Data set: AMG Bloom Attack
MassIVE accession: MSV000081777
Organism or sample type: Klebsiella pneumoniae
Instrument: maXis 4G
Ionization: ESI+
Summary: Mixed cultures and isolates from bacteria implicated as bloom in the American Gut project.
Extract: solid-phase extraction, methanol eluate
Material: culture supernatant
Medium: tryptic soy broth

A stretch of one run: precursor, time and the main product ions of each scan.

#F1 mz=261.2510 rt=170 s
masses = { 120.122, 261.251, 233.246, 188.210, 216.211, 121.123, 114.129, 113.073, 105.105, 170.165, 114.082, 234.252, 91.085, 103.089 };
heights = { 100, 62, 15, 14, 8, 7, 7, 5, 5, 5, 4, 3, 3, 2 };

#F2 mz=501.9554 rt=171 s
masses = { 229.232, 136.121, 383.357, 185.226, 213.231, 217.206, 245.212, 155.133, 120.120, 399.337, 286.272, 127.129, 384.362, 230.236 };
heights = { 100, 65, 50, 48, 40, 30, 22, 22, 19, 19, 17, 13, 11, 11 };

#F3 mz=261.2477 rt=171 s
masses = { 261.247, 120.120, 233.243, 188.207, 216.211, 121.123, 91.085, 114.132, 189.209, 234.242, 170.157, 114.082, 105.103, 148.121 };
heights = { 100, 92, 21, 16, 10, 6, 5, 5, 5, 4, 4, 4, 4, 3 };

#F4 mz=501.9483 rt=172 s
masses = { 229.228, 383.352, 86.123, 213.227, 136.119, 185.224, 399.331, 217.203, 245.206, 120.118, 155.132, 230.229, 116.107, 286.270 };
heights = { 100, 39, 38, 35, 35, 34, 22, 21, 21, 19, 17, 14, 13, 12 };

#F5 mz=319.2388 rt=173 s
masses = { 273.218, 178.116, 319.239, 205.134, 206.121, 274.222, 160.098, 179.119, 255.200, 132.095, 136.092, 187.120, 118.073, 188.100 };
heights = { 100, 88, 35, 27, 21, 17, 16, 10, 9, 8, 6, 5, 5, 3 };

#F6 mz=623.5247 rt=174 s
masses = { 229.222, 606.492, 212.165, 281.232, 395.308, 120.115, 440.381, 309.235, 217.198, 230.225, 344.283, 607.495, 245.201, 213.223 };
heights = { 100, 20, 20, 19, 12, 11, 11, 11, 11, 10, 8, 7, 7, 7 };

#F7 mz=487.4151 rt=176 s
masses = { 215.194, 188.191, 487.416, 132.113, 273.229, 374.303, 245.229, 120.111, 229.193, 216.196, 189.196, 86.117, 441.396, 375.307 };
heights = { 100, 63, 52, 52, 45, 40, 22, 14, 14, 9, 9, 8, 7, 7 };

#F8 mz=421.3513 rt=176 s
masses = { 215.193, 207.165, 151.161, 152.165, 208.169, 244.207, 216.197, 179.162, 223.155, 193.144, 191.125, 287.189, 156.124, 169.175 };
heights = { 100, 92, 71, 17, 15, 14, 13, 12, 5, 4, 4, 4, 4, 4 };

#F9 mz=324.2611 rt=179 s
masses = { 324.261, 207.157, 179.155, 178.122, 151.154, 120.105, 137.099, 150.111, 151.116, 180.163, 132.110, 179.129, 167.154, 240.183 };
heights = { 100, 35, 33, 26, 21, 10, 9, 7, 6, 4, 4, 3, 3, 3 };

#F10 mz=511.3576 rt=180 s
masses = { 255.164, 227.163, 130.090, 283.165, 229.200, 256.167, 228.166, 284.169, 380.237, 131.094, 158.093, 230.204, 257.170 };
heights = { 100, 83, 55, 50, 19, 15, 11, 8, 8, 6, 3, 3, 2 };

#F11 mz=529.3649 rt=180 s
masses = { 255.160, 227.161, 283.160, 130.088, 229.197, 256.163, 228.164, 380.231, 284.164, 131.091, 381.236, 158.089, 230.200, 209.144 };
heights = { 100, 82, 55, 43, 25, 17, 13, 13, 10, 4, 3, 2, 2, 2 };

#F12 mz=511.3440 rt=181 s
masses = { 255.157, 227.157, 283.156, 130.087, 229.194, 256.160, 380.226, 284.161, 228.160, 131.090, 245.155, 116.089, 381.232 };
heights = { 100, 47, 46, 27, 21, 15, 9, 8, 5, 4, 3, 2, 2 };

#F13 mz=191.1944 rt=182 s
masses = { 117.110, 191.197, 115.130, 148.094, 95.063, 163.140, 75.055, 136.123, 99.088, 179.096, 120.121, 118.112, 100.094, 162.035 };
heights = { 100, 20, 19, 17, 9, 9, 8, 8, 8, 7, 6, 6, 6, 6 };

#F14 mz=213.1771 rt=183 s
masses = { 213.178, 100.092, 139.098, 102.070, 196.083, 98.072, 134.034, 168.164, 86.108, 154.094, 127.094, 136.095, 184.181, 194.220 };
heights = { 100, 2, 2, 2, 2, 1, 1, 1, 1, 1, 1, 1, 1, 1 };

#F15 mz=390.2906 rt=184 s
masses = { 277.191, 188.168, 390.291, 132.098, 273.196, 120.096, 245.196, 278.195, 189.171, 130.082, 231.180, 274.201, 86.108, 117.073 };
heights = { 100, 92, 61, 43, 40, 22, 20, 13, 12, 8, 8, 5, 5, 4 };

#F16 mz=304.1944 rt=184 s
masses = { 230.111, 286.182, 304.196, 234.179, 171.093, 287.182, 188.168, 231.116, 144.100, 119.091, 105.083, 132.093, 210.164, 258.177 };
heights = { 100, 35, 30, 24, 21, 17, 11, 8, 8, 7, 7, 7, 7, 7 };

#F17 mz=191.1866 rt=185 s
masses = { 115.125, 117.105, 77.068, 116.128, 97.114, 173.171, 99.090, 172.096, 174.114 };
heights = { 100, 12, 12, 8, 5, 4, 3, 3, 2 };

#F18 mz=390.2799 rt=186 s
masses = { 188.162, 277.183, 390.279, 132.094, 273.190, 245.193, 120.094, 278.185, 86.104, 189.167, 105.080, 188.090, 117.084, 231.175 };
heights = { 100, 99, 77, 36, 33, 30, 24, 14, 14, 14, 13, 12, 10, 9 };

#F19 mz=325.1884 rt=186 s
masses = { 178.105, 120.093, 132.094, 179.110, 276.203, 116.081, 325.186, 103.065, 244.162, 222.164, 105.080, 86.104, 207.147, 121.096 };
heights = { 100, 49, 30, 14, 9, 8, 7, 7, 7, 5, 5, 5, 5, 5 };

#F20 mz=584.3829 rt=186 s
masses = { 231.148, 326.244, 229.181, 356.209, 211.166, 116.084, 183.169, 164.062, 259.145, 360.227, 327.175, 245.146, 230.137, 244.158 };
heights = { 100, 84, 70, 59, 53, 48, 47, 37, 35, 34, 27, 25, 25, 24 };

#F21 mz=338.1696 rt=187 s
masses = { 320.157, 274.148, 130.077, 321.162, 327.172, 338.173, 305.134, 268.158, 116.081, 128.061, 222.147, 260.131, 275.149, 177.123 };
heights = { 100, 55, 36, 33, 30, 30, 27, 25, 24, 22, 20, 20, 13, 12 };

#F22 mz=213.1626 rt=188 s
masses = { 213.162, 86.102, 185.179, 94.045, 121.090, 123.065, 87.107, 185.081, 136.121, 105.078, 139.135, 180.016, 155.168, 200.089 };
heights = { 100, 3, 2, 2, 2, 2, 2, 2, 2, 2, 2, 2, 1, 1 };

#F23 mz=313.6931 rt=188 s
masses = { 273.156, 116.079, 178.075, 301.152, 206.072, 86.102, 274.160, 160.064, 302.156, 183.164, 207.075, 188.058, 205.088, 179.079 };
heights = { 100, 80, 79, 60, 47, 17, 12, 11, 9, 9, 7, 7, 6, 6 };

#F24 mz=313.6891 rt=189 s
masses = { 273.152, 116.078, 178.072, 301.149, 206.069, 86.101, 274.155, 160.060, 302.152, 188.057, 183.160, 207.073, 205.085, 179.075 };
heights = { 100, 77, 70, 61, 45, 16, 15, 14, 10, 10, 6, 5, 5, 5 };

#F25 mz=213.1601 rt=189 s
masses = { 213.159, 86.101, 99.106, 102.970, 115.103, 149.145, 147.073, 116.984, 183.170, 184.132, 185.179, 155.081, 164.072, 153.003 };
heights = { 100, 5, 4, 3, 3, 3, 3, 3, 3, 3, 3, 2, 2, 2 };

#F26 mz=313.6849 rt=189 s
masses = { 273.149, 116.076, 178.069, 301.145, 206.066, 86.100, 160.058, 274.152, 302.149, 183.158, 188.056, 179.073, 132.061, 207.070 };
heights = { 100, 82, 73, 70, 45, 21, 14, 14, 11, 8, 7, 7, 6, 5 };

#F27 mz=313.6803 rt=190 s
masses = { 273.144, 178.068, 116.074, 301.141, 206.063, 86.098, 160.056, 274.148, 188.052, 179.070, 183.155, 198.159, 302.149, 231.095 };
heights = { 100, 86, 80, 77, 52, 27, 18, 17, 11, 11, 10, 6, 6, 6 };

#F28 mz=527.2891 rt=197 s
masses = { 200.071, 299.140, 271.145, 229.155, 201.074, 172.075, 300.143, 272.150, 230.159, 145.061, 262.108 };
heights = { 100, 45, 34, 21, 15, 14, 11, 5, 3, 3, 2 };

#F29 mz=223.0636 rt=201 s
masses = { 223.061, 137.105, 150.130, 209.012, 126.040, 136.099, 132.087, 131.005, 164.140, 191.001, 110.098, 210.106, 129.060, 150.018 };
heights = { 100, 41, 41, 37, 32, 30, 29, 25, 25, 24, 23, 23, 20, 20 };

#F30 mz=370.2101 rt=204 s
masses = { 273.134, 301.129, 229.154, 178.060, 206.056, 274.137, 86.094, 183.148, 160.049, 211.145, 302.130, 230.157, 188.045, 179.063 };
heights = { 100, 66, 65, 49, 33, 15, 15, 14, 12, 12, 10, 10, 8, 4 };
